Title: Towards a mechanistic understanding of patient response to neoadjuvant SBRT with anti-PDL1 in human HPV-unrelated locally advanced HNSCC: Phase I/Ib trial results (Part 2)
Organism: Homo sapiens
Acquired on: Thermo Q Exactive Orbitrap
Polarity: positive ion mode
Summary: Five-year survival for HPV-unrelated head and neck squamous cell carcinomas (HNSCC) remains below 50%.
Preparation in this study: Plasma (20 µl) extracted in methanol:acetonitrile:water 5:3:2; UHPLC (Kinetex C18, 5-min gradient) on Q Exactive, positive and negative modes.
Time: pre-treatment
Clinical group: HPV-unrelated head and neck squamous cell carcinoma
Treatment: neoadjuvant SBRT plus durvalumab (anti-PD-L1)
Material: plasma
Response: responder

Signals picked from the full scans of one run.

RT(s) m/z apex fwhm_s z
152 346.009 2.6e3 3 -
152 717.589 2.2e3 6 -
152 326.378 2.1e3 11 -
152 637.304 2.8e4 2 -
152 654.331 2.2e4 2 -
152 807.633 4.6e3 27 -
152 132.034 3.6e3 5 -
152 130.050 2.3e3 4 -
153 86.096 1.3e4 19 -
153 753.587 4.9e3 12 -
153 793.052 3.8e3 4 -
153 129.066 3.5e3 14 -
153 497.342 2.1e3 5 -
153 87.055 2.1e3 5 -
153 468.308 6.8e3 5 -
153 797.587 3.7e3 6 -
153 770.061 3.0e3 24 -
154 131.082 1.6e3 7 -
154 548.300 4.5e3 2 -
154 531.273 4.1e3 2 -
154 145.029 2.3e3 4 -
154 268.263 1.5e3 5 -
155 504.308 6.5e3 5 1
155 144.935 2.0e3 4 -
155 84.057 1.3e4 4 -
155 104.959 7.3e3 4 -
155 568.339 4.7e3 4 -
155 256.263 3.8e3 4 -
155 556.441 3.6e3 3 -
155 794.060 3.5e3 6 -
155 750.542 3.3e3 8 -
155 203.933 3.0e3 12 -
155 184.169 2.9e3 4 -
155 120.102 2.3e3 5 -
155 293.097 1.9e3 7 -
156 132.035 5.1e3 5 -
156 512.415 4.2e3 4 -
156 187.071 2.7e3 13 -
156 818.602 1.9e3 3 -
156 127.086 1.6e3 5 -
156 116.070 1.4e3 12 -
156 468.389 5.7e3 4 -
156 228.007 4.6e3 40 -
156 140.986 3.8e3 25 -
156 133.033 3.4e3 3 -
156 820.581 2.8e3 3 -
156 184.069 2.3e3 32 -
156 175.954 2.0e3 23 -
156 856.580 1.7e3 5 -
156 522.355 1.7e3 6 -
157 102.091 4.3e4 23 -
157 518.323 3.8e4 6 1
157 112.018 2.5e4 17 -
157 123.971 1.3e4 15 -
157 540.305 9.7e3 4 1
157 380.337 4.7e3 3 -
157 424.363 4.6e3 6 -
157 336.325 4.3e3 4 -
157 429.318 4.1e3 5 -
157 179.933 3.1e3 5 -
157 797.083 3.1e3 19 -
157 140.904 2.8e3 5 -
157 866.538 2.5e3 9 -
157 781.617 2.5e3 8 -
157 116.143 2.2e3 4 -
157 93.057 1.9e3 4 -
157 218.978 1.8e3 6 -
157 88.076 1.0e4 3 -
157 139.915 5.2e3 19 -
157 140.068 3.0e3 9 -
157 181.930 2.4e3 7 -
157 148.935 2.4e3 7 -
157 455.295 2.1e3 3 -
157 85.067 1.9e3 6 -
157 250.178 1.7e3 6 -
159 87.092 1.7e3 10 -
159 520.329 1.4e3 6 -
159 182.018 1.3e3 12 -
160 324.326 8.3e4 3 1
160 132.035 6.0e3 4 -
160 352.321 4.1e3 3 -
160 103.955 1.4e5 8 -
160 730.593 4.7e3 25 -
160 385.292 4.5e3 5 -
160 228.232 3.7e3 4 -
160 840.520 3.1e3 19 -
160 355.281 2.7e3 6 -
160 163.001 2.5e3 8 -
160 822.538 2.2e3 6 -
160 133.530 2.0e3 13 -
160 121.023 1.7e3 6 -
161 341.266 6.2e3 2 -
161 794.060 3.4e3 16 -
161 336.310 3.0e3 5 -
161 750.543 2.4e3 8 -
161 162.907 2.0e3 9 -
161 380.256 1.9e3 3 -
161 155.154 1.7e3 5 -
161 125.000 1.2e3 3 -
161 297.240 3.7e3 3 -
